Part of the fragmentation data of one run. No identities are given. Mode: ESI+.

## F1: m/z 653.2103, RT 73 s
#mz, INTENSITY (%)
385.273, 3.1
407.257, 7.5
531.246, 43.6
568.339, 23.0
590.322, 100.0
590.420, 4.1
653.213, 11.5

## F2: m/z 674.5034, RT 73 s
#mz, INTENSITY (%)
133.086, 5.3
407.260, 6.7
503.303, 7.6
531.248, 32.3
568.340, 24.4
590.319, 100.0
590.424, 3.2
653.216, 21.9
653.350, 3.7
653.402, 6.2
674.506, 58.8

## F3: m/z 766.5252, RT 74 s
#mz, INTENSITY (%)
133.085, 3.8
177.114, 3.6
291.235, 2.1
407.264, 2.2
503.304, 9.1
531.251, 20.5
568.339, 13.9
590.321, 59.5
653.221, 15.7
653.353, 2.2
653.405, 5.1
657.488, 3.7
674.503, 68.4
749.501, 7.1
766.526, 100.0

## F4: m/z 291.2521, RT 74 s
#mz, INTENSITY (%)
128.063, 7.0
131.089, 3.5
133.065, 100.0
141.089, 8.1
143.085, 7.4
147.087, 3.0
151.075, 7.6
159.115, 4.7
193.119, 4.3
231.099, 13.7
249.113, 31.2
249.164, 13.2
256.181, 5.0
274.190, 9.2
274.208, 3.1

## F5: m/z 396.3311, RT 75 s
#mz, INTENSITY (%)
101.060, 7.9
129.057, 6.0
133.066, 14.0
133.084, 25.1
143.085, 6.3
151.096, 40.7
177.110, 5.2
239.149, 5.1
249.113, 21.2
249.161, 11.9
291.182, 16.5
291.253, 100.0
308.218, 8.6
308.234, 7.5
308.264, 10.2
308.273, 7.8
379.303, 23.2
396.326, 29.6

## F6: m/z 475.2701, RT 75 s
#mz, INTENSITY (%)
59.063, 95.7
120.090, 19.2
133.100, 20.0
161.136, 52.3
291.181, 18.7
291.253, 58.7
308.262, 18.8
363.160, 17.9
379.300, 43.2
396.256, 43.1
441.191, 27.4
441.249, 49.3
441.318, 43.2
457.202, 36.8
457.282, 100.0
457.310, 57.3
457.357, 31.7
458.268, 29.0

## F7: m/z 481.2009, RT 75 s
#mz, INTENSITY (%)
161.134, 4.3
291.257, 8.6
379.307, 8.5
396.263, 3.7
396.338, 3.0
441.237, 6.6
441.275, 5.9
441.375, 2.5
457.223, 5.3
457.268, 8.3
457.293, 11.1
457.347, 2.9
464.226, 2.7
475.191, 3.9
475.231, 3.7
475.283, 30.4
475.364, 2.7
481.197, 100.0

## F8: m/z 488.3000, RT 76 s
#mz, INTENSITY (%)
119.086, 49.2
133.067, 3.8
135.081, 12.9
161.133, 3.1
281.138, 4.4
291.242, 3.8
295.114, 3.3
308.259, 3.6
396.311, 3.5
415.211, 29.2
441.337, 3.7
457.246, 3.4
457.292, 13.4
471.272, 32.3
475.273, 28.5
479.698, 3.4
481.198, 100.0
488.305, 14.4

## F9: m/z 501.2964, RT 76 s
#mz, INTENSITY (%)
59.063, 99.0
119.087, 8.1
133.066, 5.2
135.080, 9.4
281.138, 7.7
415.211, 36.8
457.301, 9.7
471.270, 42.7
471.310, 5.9
475.271, 13.9
475.303, 9.1
475.368, 4.4
481.196, 83.1
481.316, 5.3
488.300, 20.9
488.351, 4.6
488.373, 9.5
501.293, 100.0

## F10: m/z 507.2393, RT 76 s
#mz, INTENSITY (%)
59.064, 13.9
281.143, 5.0
415.213, 16.9
457.300, 6.1
471.273, 21.9
471.331, 3.8
475.225, 5.5
475.276, 9.4
481.199, 53.7
481.300, 6.2
488.142, 3.1
488.300, 13.2
488.357, 6.0
488.394, 3.3
501.295, 100.0
501.385, 9.1
507.234, 17.2

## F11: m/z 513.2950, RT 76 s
#mz, INTENSITY (%)
59.063, 24.7
71.062, 4.7
396.332, 6.2
415.210, 17.7
454.221, 5.2
471.268, 26.7
475.280, 6.5
475.319, 8.6
481.203, 46.5
488.193, 4.4
488.299, 15.7
488.348, 5.9
501.171, 3.7
501.293, 100.0
501.409, 4.5
507.243, 17.8
507.300, 5.4
513.293, 59.6

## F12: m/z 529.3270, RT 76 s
#mz, INTENSITY (%)
59.064, 32.1
328.216, 8.3
386.278, 6.3
388.284, 13.4
415.213, 29.2
454.235, 9.5
471.271, 28.1
471.333, 5.4
481.200, 51.1
488.146, 9.6
488.295, 13.4
501.296, 87.9
507.234, 36.8
507.304, 6.1
513.225, 6.7
513.296, 72.6
513.412, 6.8
529.325, 100.0

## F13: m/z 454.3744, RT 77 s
#mz, INTENSITY (%)
159.021, 15.3
215.084, 8.0
283.180, 3.9
371.199, 100.0
454.373, 4.4

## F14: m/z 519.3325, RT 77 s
#mz, INTENSITY (%)
215.084, 6.0
283.175, 9.0
371.199, 100.0
405.169, 24.7
437.200, 3.1
454.172, 24.7
454.298, 6.2
454.378, 12.1
465.166, 3.4
465.226, 79.3
465.331, 4.8
502.250, 12.9

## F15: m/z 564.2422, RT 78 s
#mz, INTENSITY (%)
119.087, 10.2
133.065, 40.0
279.123, 13.9
385.274, 98.0
395.198, 3.1
407.262, 6.9
413.196, 32.5
503.184, 8.5
503.205, 3.7
505.229, 20.1
508.286, 5.7
526.290, 100.0
547.258, 7.5
547.284, 5.7
548.279, 49.0
548.387, 3.0
558.299, 6.6
558.377, 27.6

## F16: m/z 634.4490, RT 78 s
#mz, INTENSITY (%)
133.086, 4.0
184.073, 58.3
385.275, 11.6
413.194, 7.3
415.261, 5.8
503.193, 3.9
505.232, 3.1
526.296, 15.6
548.290, 5.1
564.246, 6.6
564.309, 4.5
564.368, 3.2
586.218, 3.8
586.347, 4.3
586.452, 24.9
610.350, 100.0
617.421, 8.4
634.447, 59.8

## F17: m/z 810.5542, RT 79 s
#mz, INTENSITY (%)
133.086, 4.9
177.112, 4.8
184.074, 25.2
291.232, 6.3
413.195, 5.9
451.168, 6.6
526.291, 12.0
548.287, 5.7
564.250, 8.8
586.220, 7.0
586.444, 20.2
610.347, 94.3
617.418, 5.7
617.437, 11.4
634.367, 9.3
634.447, 100.0
793.520, 5.1
810.556, 51.1

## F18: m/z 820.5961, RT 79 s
#mz, INTENSITY (%)
133.086, 5.2
177.112, 5.1
184.074, 5.3
291.231, 2.6
385.279, 3.0
413.200, 2.1
526.297, 5.1
548.275, 3.8
564.245, 2.2
569.410, 2.1
586.449, 9.4
610.350, 29.2
617.422, 5.4
634.372, 3.3
634.452, 35.1
635.385, 10.1
810.556, 43.1
820.600, 100.0

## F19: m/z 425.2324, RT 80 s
#mz, INTENSITY (%)
59.063, 3.5
133.065, 100.0
135.080, 10.8
141.091, 8.8
177.127, 7.1
221.115, 4.2
233.116, 6.1
240.154, 3.3
249.114, 6.1
291.162, 20.3
293.247, 5.5
294.204, 5.4
311.149, 4.1
311.174, 5.3
311.216, 9.7
311.255, 19.3
365.184, 4.0

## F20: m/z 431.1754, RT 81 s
#mz, INTENSITY (%)
133.065, 1.0
147.117, 2.7
215.144, 1.9
223.050, 10.2
241.062, 1.7
243.018, 3.7
271.204, 3.2
279.114, 4.2
291.160, 1.3
297.127, 1.3
319.049, 5.3
335.176, 4.2
375.111, 15.7
425.149, 2.4
425.226, 3.7
425.281, 1.6
425.348, 1.9
431.174, 100.0

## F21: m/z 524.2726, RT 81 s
#mz, INTENSITY (%)
223.052, 7.3
243.016, 3.5
279.116, 3.1
319.048, 4.3
335.179, 3.9
375.113, 14.6
431.173, 100.0
431.272, 4.0
481.233, 3.5
524.279, 25.1

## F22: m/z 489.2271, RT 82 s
#mz, INTENSITY (%)
59.064, 25.4
119.086, 4.8
281.212, 4.8
309.208, 12.2
332.333, 11.8
341.093, 6.2
341.268, 5.6
358.370, 32.0
400.343, 100.0
472.281, 3.9
489.230, 27.5

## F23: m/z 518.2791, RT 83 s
#mz, INTENSITY (%)
88.114, 5.4
159.065, 4.0
184.074, 90.4
313.273, 3.3
358.370, 4.4
381.299, 3.9
400.344, 14.6
459.244, 4.8
478.327, 3.4
489.222, 6.6
496.340, 100.0

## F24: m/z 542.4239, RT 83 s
#mz, INTENSITY (%)
133.087, 6.1
146.981, 3.3
159.065, 3.4
184.074, 42.4
313.274, 6.8
371.230, 5.5
381.301, 7.2
400.344, 15.4
459.252, 8.7
478.334, 5.4
489.224, 5.0
496.339, 100.0
518.272, 3.1
518.319, 30.3
525.386, 7.2
542.427, 38.0

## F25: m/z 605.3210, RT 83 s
#mz, INTENSITY (%)
59.063, 15.4
184.073, 5.4
247.208, 6.4
291.232, 13.7
335.259, 4.2
403.230, 3.8
496.341, 19.7
518.325, 5.6
525.395, 4.7
529.377, 18.9
542.424, 8.5
542.446, 3.2
546.352, 13.2
546.400, 42.6
573.402, 25.5
590.350, 6.0
590.428, 100.0
605.324, 78.4

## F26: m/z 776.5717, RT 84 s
#mz, INTENSITY (%)
133.086, 6.1
177.112, 5.3
503.307, 6.5
547.331, 16.3
591.359, 12.2
644.490, 14.4
688.521, 41.9
732.547, 95.4
776.573, 100.0

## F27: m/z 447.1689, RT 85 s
#mz, INTENSITY (%)
149.024, 54.4
195.127, 16.1
239.148, 79.2
285.174, 20.8
303.186, 25.0
313.151, 20.0
313.226, 14.9
345.201, 16.3
349.297, 24.3
350.170, 16.8
366.260, 56.9
391.114, 17.6
393.320, 42.5
410.166, 16.6
410.251, 20.0
410.283, 21.8
410.346, 75.5
447.172, 100.0

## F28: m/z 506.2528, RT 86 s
#mz, INTENSITY (%)
105.072, 10.0
247.206, 10.1
249.115, 9.7
291.233, 15.1
359.209, 27.6
361.275, 10.5
369.172, 8.9
447.175, 18.9
481.378, 12.3
485.294, 20.4
485.348, 59.0
489.229, 49.3
498.352, 38.9
498.402, 22.3
502.259, 19.2
502.308, 30.3
502.375, 100.0
506.252, 9.0

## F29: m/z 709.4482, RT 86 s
#mz, INTENSITY (%)
415.252, 27.8
547.399, 4.3
600.467, 100.0
678.481, 17.7
709.450, 58.5

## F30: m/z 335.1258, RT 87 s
#mz, INTENSITY (%)
119.090, 3.4
149.023, 93.4
150.027, 100.0
151.030, 39.2
205.085, 6.3
206.091, 19.9
207.096, 8.0
221.055, 5.2
279.230, 4.5
280.163, 17.8
281.160, 5.2
281.257, 5.0
297.179, 6.0
297.243, 10.1
335.124, 56.9

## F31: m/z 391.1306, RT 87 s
#mz, INTENSITY (%)
57.074, 3.4
71.087, 4.2
149.023, 100.0
150.027, 23.5
151.030, 12.4
167.035, 11.0
206.089, 4.9
207.095, 5.6
280.159, 5.2
281.163, 3.3
281.208, 3.6
297.242, 4.1
335.125, 42.8
335.187, 3.6
335.216, 3.5
335.230, 3.2
335.259, 7.3
391.127, 8.8

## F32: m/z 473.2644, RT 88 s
#mz, INTENSITY (%)
59.064, 71.9
149.024, 16.0
150.027, 3.4
167.034, 4.2
283.177, 5.3
313.275, 7.1
335.124, 13.0
335.242, 3.2
391.134, 7.4
391.203, 4.4
391.267, 3.5
391.290, 4.4
437.346, 11.2
454.171, 24.6
454.285, 3.3
454.301, 3.5
454.365, 15.6
473.261, 100.0

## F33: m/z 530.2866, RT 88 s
#mz, INTENSITY (%)
59.063, 4.5
243.232, 3.7
335.128, 10.4
335.248, 4.5
389.270, 13.5
391.131, 6.9
391.159, 3.9
437.341, 6.5
454.170, 17.5
454.304, 6.8
454.338, 3.6
454.366, 6.4
473.264, 100.0
473.345, 6.7
505.222, 15.2
505.306, 5.5
505.358, 8.4
530.292, 11.4

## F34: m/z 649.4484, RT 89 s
#mz, INTENSITY (%)
189.128, 1.8
279.120, 2.4
301.141, 35.7
389.272, 3.1
413.196, 3.6
454.174, 3.3
454.374, 2.5
473.266, 9.9
547.270, 31.6
564.185, 5.3
564.295, 6.5
579.299, 8.7
579.368, 8.6
593.329, 3.2
617.433, 5.2
634.379, 7.3
634.451, 31.6
649.447, 100.0

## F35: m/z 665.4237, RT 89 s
#mz, INTENSITY (%)
301.143, 15.9
473.267, 7.7
547.267, 16.1
564.298, 5.8
579.362, 6.4
634.370, 4.3
634.449, 14.7
649.346, 3.5
649.446, 100.0
665.422, 95.1

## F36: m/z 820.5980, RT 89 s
#mz, INTENSITY (%)
301.143, 5.9
547.269, 10.1
564.312, 3.1
634.452, 8.3
635.386, 6.3
649.448, 49.6
665.423, 100.0
820.599, 69.3

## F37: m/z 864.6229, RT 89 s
#mz, INTENSITY (%)
301.147, 4.4
547.274, 6.7
634.384, 3.0
634.457, 6.3
635.380, 13.0
649.451, 36.5
665.419, 81.2
820.596, 100.0
864.627, 19.3

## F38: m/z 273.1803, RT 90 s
#mz, INTENSITY (%)
59.064, 3.7
133.066, 6.3
142.082, 3.5
149.023, 100.0
189.126, 14.0
205.158, 3.4
209.080, 4.4
256.228, 7.6

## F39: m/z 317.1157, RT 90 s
#mz, INTENSITY (%)
273.182, 11.8
301.141, 100.0
317.114, 15.5

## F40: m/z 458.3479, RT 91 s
#mz, INTENSITY (%)
121.065, 4.9
133.087, 5.6
165.091, 3.8
185.081, 4.2
301.140, 11.9
315.178, 15.6
403.227, 3.5
403.393, 3.4
437.192, 100.0
437.273, 3.3
441.319, 22.5
458.348, 27.9

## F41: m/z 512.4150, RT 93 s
#mz, INTENSITY (%)
89.061, 5.5
133.087, 13.1
177.113, 6.7
184.073, 20.3
221.139, 1.9
283.175, 1.9
313.275, 1.9
327.203, 49.7
478.327, 9.1
495.387, 9.8
496.340, 53.6
512.416, 100.0

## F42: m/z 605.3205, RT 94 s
#mz, INTENSITY (%)
59.064, 3.4
339.289, 3.4
459.249, 15.9
485.262, 7.7
512.420, 6.0
517.368, 5.9
518.323, 37.4
518.382, 4.0
544.342, 25.0
577.374, 100.0
605.320, 24.1

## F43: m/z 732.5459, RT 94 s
#mz, INTENSITY (%)
133.087, 4.3
177.112, 4.1
459.279, 10.1
503.305, 19.7
547.330, 4.0
644.495, 46.1
671.498, 3.2
688.523, 100.0
732.546, 39.0

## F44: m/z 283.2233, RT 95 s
#mz, INTENSITY (%)
55.059, 6.2
57.036, 6.3
57.075, 2.1
59.053, 2.2
67.057, 9.2
69.069, 7.0
114.964, 16.5
129.078, 3.2
135.087, 6.5
135.115, 9.8
141.130, 3.3
196.023, 29.4
261.105, 22.6
261.122, 13.6
261.132, 51.4
261.212, 18.1
283.226, 100.0

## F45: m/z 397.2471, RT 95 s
#mz, INTENSITY (%)
59.064, 23.9
119.085, 5.4
133.066, 9.7
163.078, 4.1
164.078, 3.9
189.127, 10.7
199.169, 5.5
273.203, 3.3
283.117, 4.8
283.225, 7.2
287.224, 6.4
304.255, 5.7
304.304, 5.1
329.237, 3.8
346.275, 100.0
361.179, 39.0
361.280, 3.5
361.311, 4.0

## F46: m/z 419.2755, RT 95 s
#mz, INTENSITY (%)
59.063, 4.4
133.069, 5.0
135.083, 4.8
149.021, 3.9
163.073, 4.3
283.249, 4.7
287.220, 5.2
304.249, 4.2
329.242, 8.6
346.275, 100.0
361.173, 25.3
361.311, 5.8
397.207, 4.8
397.239, 6.1
397.259, 8.3
397.305, 9.6
397.338, 6.4
419.275, 18.9

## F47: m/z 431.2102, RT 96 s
#mz, INTENSITY (%)
140.988, 7.6
149.025, 7.9
161.073, 6.1
189.132, 5.4
225.045, 11.5
225.076, 6.9
283.218, 8.3
329.013, 5.5
346.274, 97.7
361.179, 40.6
361.258, 5.4
397.198, 9.4
397.247, 12.4
397.273, 11.6
419.218, 9.8
419.278, 51.5
419.327, 6.7
431.208, 100.0

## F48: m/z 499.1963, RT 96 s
#mz, INTENSITY (%)
133.087, 5.1
177.113, 7.0
239.151, 3.4
283.176, 69.2
431.211, 7.6
451.364, 23.0
457.147, 10.0
468.389, 100.0
499.201, 50.6

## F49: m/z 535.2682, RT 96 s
#mz, INTENSITY (%)
59.064, 32.4
177.112, 4.1
250.986, 5.7
283.176, 48.7
431.216, 3.7
451.365, 16.7
457.152, 27.9
468.390, 100.0
476.229, 5.8
499.197, 94.5
499.350, 21.6

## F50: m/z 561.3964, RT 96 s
#mz, INTENSITY (%)
59.064, 3.6
283.177, 14.2
283.222, 3.3
431.207, 3.1
451.365, 7.9
457.149, 11.8
468.391, 37.9
476.225, 4.2
499.201, 32.1
499.345, 9.4
535.284, 78.8
535.411, 6.4
561.395, 100.0

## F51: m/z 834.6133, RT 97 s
#mz, INTENSITY (%)
133.086, 5.5
177.113, 5.2
415.255, 18.5
547.332, 12.9
561.394, 4.3
600.469, 70.5
635.380, 9.2
746.562, 92.4
834.613, 100.0

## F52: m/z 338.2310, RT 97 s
#mz, INTENSITY (%)
59.063, 100.0
60.066, 23.7
60.084, 18.0
69.073, 3.6
73.068, 3.4
101.061, 3.5
111.116, 11.5
149.022, 9.6
187.138, 3.6
188.117, 4.8
199.162, 3.7
279.089, 5.8
319.222, 6.2
338.232, 10.4

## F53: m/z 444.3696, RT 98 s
#mz, INTENSITY (%)
133.087, 7.0
177.111, 4.9
195.120, 3.5
239.148, 100.0
389.183, 7.7
407.257, 3.6
407.336, 45.7
424.359, 81.7

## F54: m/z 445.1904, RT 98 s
#mz, INTENSITY (%)
59.064, 3.9
177.110, 6.1
215.146, 3.8
223.051, 9.2
239.148, 93.5
271.203, 4.0
279.121, 5.4
333.062, 4.8
335.170, 4.6
389.129, 21.5
389.181, 11.9
389.248, 3.6
407.250, 4.7
407.335, 54.0
424.286, 5.4
424.361, 100.0
427.382, 3.3
445.184, 85.9

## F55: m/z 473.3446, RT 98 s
#mz, INTENSITY (%)
59.063, 22.0
223.052, 2.6
239.147, 5.8
279.111, 2.1
313.273, 19.9
333.075, 1.8
389.126, 6.6
407.334, 6.6
424.363, 14.8
436.286, 6.1
444.366, 8.0
445.190, 13.7
445.228, 1.5
445.290, 15.1
445.370, 3.3
454.179, 7.0
454.293, 27.5
473.341, 100.0

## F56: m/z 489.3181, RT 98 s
#mz, INTENSITY (%)
313.274, 9.6
407.336, 4.5
424.364, 9.3
444.367, 7.0
445.186, 10.4
445.293, 9.0
454.173, 4.1
454.293, 17.0
473.262, 38.9
473.344, 100.0
489.316, 72.9

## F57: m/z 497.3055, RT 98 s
#mz, INTENSITY (%)
104.107, 16.2
105.111, 4.6
125.000, 5.3
184.073, 100.0
185.076, 26.9
313.275, 6.3
314.275, 4.4
424.366, 3.1
444.370, 3.1
445.195, 5.0
445.294, 6.5
454.291, 9.0
473.262, 29.6
473.345, 69.9
479.330, 37.6
489.269, 4.3
489.317, 76.9
495.767, 4.2

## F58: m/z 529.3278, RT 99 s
#mz, INTENSITY (%)
59.064, 7.0
184.073, 10.0
473.258, 3.3
473.340, 4.4
479.334, 10.2
489.316, 7.3
497.343, 100.0
503.241, 8.7
529.328, 8.9

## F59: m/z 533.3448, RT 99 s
#mz, INTENSITY (%)
184.071, 2.7
473.127, 2.2
473.271, 3.0
473.342, 3.9
474.270, 2.6
479.330, 6.1
489.320, 6.1
497.340, 69.2
503.247, 4.4
503.329, 3.6
529.191, 2.7
529.329, 12.9
533.342, 100.0

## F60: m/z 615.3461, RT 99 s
#mz, INTENSITY (%)
59.063, 5.5
479.333, 4.4
489.320, 3.1
497.337, 42.5
503.241, 4.5
529.321, 7.3
533.343, 100.0
615.343, 29.9

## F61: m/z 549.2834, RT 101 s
#mz, INTENSITY (%)
59.063, 6.3
184.074, 49.0
504.342, 8.5
510.355, 12.8
522.357, 100.0
549.286, 24.3

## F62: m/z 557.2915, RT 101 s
#mz, INTENSITY (%)
89.062, 4.1
119.086, 4.4
133.087, 19.8
134.089, 3.7
177.112, 16.3
283.176, 4.8
327.200, 4.2
371.228, 100.0
372.233, 22.0
504.356, 3.0
510.361, 6.3
522.352, 64.9
539.416, 24.4
540.417, 7.9
549.289, 20.8
557.291, 14.3

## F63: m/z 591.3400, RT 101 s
#mz, INTENSITY (%)
59.063, 7.2
177.111, 4.2
371.227, 31.9
372.234, 13.4
522.358, 20.8
539.412, 10.3
540.417, 5.1
549.285, 7.6
556.442, 100.0
557.280, 3.4
557.443, 79.9
591.344, 31.5

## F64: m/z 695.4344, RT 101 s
#mz, INTENSITY (%)
367.194, 45.0
371.228, 42.0
372.231, 20.5
522.356, 26.7
533.350, 6.8
539.402, 5.1
539.437, 4.4
540.434, 4.5
549.287, 13.5
549.316, 6.9
556.277, 5.6
556.438, 98.8
557.297, 11.6
557.444, 100.0
580.550, 6.9
591.339, 78.0
591.413, 4.0
591.445, 4.3

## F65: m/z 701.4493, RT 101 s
#mz, INTENSITY (%)
367.193, 62.3
371.227, 24.0
372.237, 8.9
373.212, 36.2
522.355, 16.4
539.417, 6.0
540.420, 7.5
549.327, 4.8
556.441, 100.0
557.301, 7.6
557.375, 4.7
557.451, 66.4
580.554, 8.2
591.346, 59.3
591.412, 5.0
695.407, 4.0
695.447, 15.1
701.448, 5.6

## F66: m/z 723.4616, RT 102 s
#mz, INTENSITY (%)
503.306, 19.5
702.538, 100.0
723.464, 24.9

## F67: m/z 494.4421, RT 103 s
#mz, INTENSITY (%)
88.115, 3.3
165.032, 18.2
183.041, 28.7
229.003, 64.1
314.341, 21.8
379.109, 14.1
417.161, 4.8
435.170, 100.0
477.212, 64.7
494.443, 4.1

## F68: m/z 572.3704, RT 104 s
#mz, INTENSITY (%)
184.074, 15.1
327.199, 12.0
327.291, 12.5
435.175, 3.6
473.264, 28.3
489.232, 8.6
495.384, 7.9
496.342, 8.3
512.360, 3.3
512.415, 38.9
515.173, 16.2
531.194, 6.4
531.298, 5.4
532.336, 100.0
548.258, 3.6
548.312, 35.2
548.373, 9.8
572.370, 16.5

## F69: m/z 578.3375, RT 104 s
#mz, INTENSITY (%)
88.114, 7.3
184.075, 20.7
327.193, 9.2
327.285, 12.5
473.264, 27.3
489.241, 8.3
495.400, 6.2
496.337, 12.2
512.357, 10.2
512.412, 45.9
515.182, 11.1
532.338, 100.0
548.289, 7.3
548.319, 32.2
548.376, 8.5
572.262, 29.4
572.368, 34.3
578.344, 14.3

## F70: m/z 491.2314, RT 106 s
#mz, INTENSITY (%)
117.012, 3.9
147.022, 5.2
165.032, 12.6
183.042, 25.0
184.076, 3.0
195.123, 34.3
229.003, 47.5
339.290, 33.1
363.310, 49.3
379.107, 11.2
380.337, 21.8
435.170, 100.0
462.300, 6.6
480.321, 74.9
491.236, 25.8

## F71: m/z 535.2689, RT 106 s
#mz, INTENSITY (%)
59.063, 24.5
433.274, 6.5
435.167, 4.2
457.148, 32.2
492.346, 100.0
499.197, 66.5
535.268, 53.6

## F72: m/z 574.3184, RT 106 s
#mz, INTENSITY (%)
119.087, 35.6
149.023, 17.3
184.074, 7.3
205.086, 13.9
237.168, 10.5
279.161, 31.2
421.202, 9.6
423.215, 9.5
433.269, 6.3
435.169, 10.2
457.151, 18.2
492.341, 78.5
499.201, 40.9
533.292, 33.3
535.274, 58.9
550.293, 100.0
557.291, 63.1
574.321, 24.6

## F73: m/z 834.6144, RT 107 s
#mz, INTENSITY (%)
133.086, 3.6
547.332, 17.2
614.480, 12.1
635.388, 3.2
746.562, 100.0
834.612, 42.6

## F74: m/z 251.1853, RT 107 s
#mz, INTENSITY (%)
53.039, 9.4
53.044, 16.4
55.018, 4.8
57.039, 14.6
59.052, 100.0
121.031, 53.1
149.017, 61.2
149.027, 94.9
175.141, 8.5

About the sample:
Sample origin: Mus musculus
Method: QTOF positive mode
Material: retinal tissue
Time: 1 year old
Sex: female
Genotype: ABCA1/ABCG1 double knockout, macrophage specific (LysM Cre)
Dataset: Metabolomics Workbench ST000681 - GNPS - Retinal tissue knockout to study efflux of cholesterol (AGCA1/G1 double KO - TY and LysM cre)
